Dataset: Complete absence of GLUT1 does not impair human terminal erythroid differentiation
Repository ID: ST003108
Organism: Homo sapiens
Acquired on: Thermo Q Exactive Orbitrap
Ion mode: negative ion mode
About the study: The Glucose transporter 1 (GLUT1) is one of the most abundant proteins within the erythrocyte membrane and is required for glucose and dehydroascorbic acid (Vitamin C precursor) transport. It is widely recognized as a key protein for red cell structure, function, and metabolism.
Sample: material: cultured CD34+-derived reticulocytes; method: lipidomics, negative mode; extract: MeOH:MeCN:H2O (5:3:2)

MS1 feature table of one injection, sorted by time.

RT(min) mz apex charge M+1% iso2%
4.79 213.0765 3.2e4 - - -
4.79 141.0189 2.3e4 - - -
4.79 197.9010 2.0e4 - - -
4.79 158.9677 1.2e4 - - -
4.79 352.8563 1.1e4 - - -
4.79 287.1867 9.8e3 - - -
4.79 231.0872 1.0e5 - - -
4.79 201.0763 3.4e4 - - -
4.79 387.9563 1.9e4 - - -
4.79 926.4695 1.4e4 - - -
4.79 261.0981 1.3e4 - - -
4.79 139.0221 1.2e4 - - -
4.79 490.2522 1.1e4 - - -
4.79 803.1060 1.0e4 - - -
4.79 255.1603 9.9e3 - - -
4.79 297.2800 9.3e3 - - -
4.79 301.2022 8.2e3 - - -
4.80 380.2576 7.0e4 1 24 -
4.80 131.0337 3.0e4 - - -
4.80 263.0718 2.5e4 - - -
4.80 247.0823 1.9e4 - - -
4.80 839.5643 1.4e4 - - -
4.80 303.1088 1.4e4 - - -
4.80 245.0667 1.3e4 - - -
4.80 303.1451 1.0e4 - - -
4.80 969.1885 1.0e4 - - -
4.81 376.2260 4.9e4 - - -
4.81 159.0653 3.6e4 - - -
4.81 278.8713 3.5e4 - - -
4.81 145.0496 3.2e4 - - -
4.81 221.0608 2.3e4 - - -
4.81 410.9875 2.1e4 - - -
4.81 834.5298 2.1e4 1 60 -
4.81 255.2221 1.5e4 - - -
4.81 189.0762 1.4e4 - - -
4.81 217.0713 1.2e4 - - -
4.81 164.8882 1.2e4 - - -
4.81 175.0604 1.1e4 - - -
4.81 260.1656 1.1e4 - - -
4.81 189.0398 1.1e4 - - -
4.81 215.0557 1.1e4 - - -
4.81 222.8405 8.9e3 - - -
4.81 810.5301 2.0e5 1 49 18
4.81 836.5452 2.8e4 - - -
4.81 263.0354 2.3e4 - - -
4.81 203.0555 1.7e4 - - -
4.81 331.9953 9.9e3 - - -
4.81 232.0907 9.8e3 - - -
4.82 221.0244 1.0e5 - - -
4.82 328.9845 3.2e4 - - -
4.82 179.0134 2.8e4 - - -
4.82 838.5606 2.8e4 - - -
4.82 331.9591 2.0e4 - - -
4.82 411.0241 1.7e4 - - -
4.82 329.0208 1.6e4 - - -
4.82 254.2207 1.2e4 - - -
4.82 166.0218 9.8e3 - - -
4.82 192.1023 8.6e3 - - -
4.83 246.9811 4.1e4 - - -
4.83 282.2520 3.5e4 - - -
4.83 808.5142 2.3e4 1 49 -
4.83 340.9406 1.9e4 - - -
4.83 217.9007 1.7e4 - - -
4.83 352.9458 1.6e4 - - -
4.83 229.1806 9.8e3 - - -
4.83 492.9908 9.5e3 - - -
4.83 302.9168 9.4e3 - - -
4.83 311.2958 9.8e3 - - -
4.83 307.1553 9.3e3 - - -
4.84 247.0175 2.0e4 - - -
4.84 837.5489 1.4e4 - - -
4.84 270.9427 1.1e4 - - -
4.84 291.1605 1.1e4 - - -
4.84 255.2459 1.1e4 - - -
4.85 286.9739 1.2e4 - - -
4.85 239.1651 1.2e4 - - -
4.85 877.1419 1.1e4 - - -
4.85 249.9557 1.1e4 - - -
4.85 277.1652 9.1e3 - - -
4.85 129.0181 9.1e3 - - -
4.85 237.1494 9.0e3 - - -
4.85 950.1663 7.8e3 - - -
4.86 177.0913 9.5e3 - - -
4.86 267.1602 7.7e3 - - -
4.86 355.9204 7.4e3 - - -
4.86 277.1748 1.1e4 - - -
4.86 417.3225 1.1e4 - - -
4.86 283.2582 9.1e3 - - -
4.86 207.1022 8.7e3 - - -
4.87 289.9486 1.3e4 - - -
4.87 281.1758 1.1e4 - - -
4.87 364.9609 1.0e4 - - -
4.87 269.1396 6.4e3 - - -
4.88 367.9355 6.8e3 - - -
4.89 192.9108 8.7e3 - - -
4.89 311.2231 8.1e3 - - -
4.89 200.1368 7.0e3 - - -
4.90 237.1132 1.1e4 - - -
4.90 249.1859 9.0e3 - - -
4.90 877.1259 8.2e3 - - -
4.90 367.2127 1.1e4 - - -
4.90 727.1077 9.2e3 - - -
4.90 255.1602 7.8e3 - - -
4.91 180.0658 6.6e3 - - -
4.92 561.9075 7.2e3 - - -
4.93 172.0607 6.7e3 - - -
4.93 285.2073 7.8e3 - - -
4.94 308.9161 7.5e3 - - -
4.94 237.0913 5.1e4 - - -
4.94 255.1240 8.4e3 - - -
4.94 879.1250 7.2e3 - - -
4.95 804.1060 7.0e3 - - -
4.96 611.1442 7.5e3 - - -
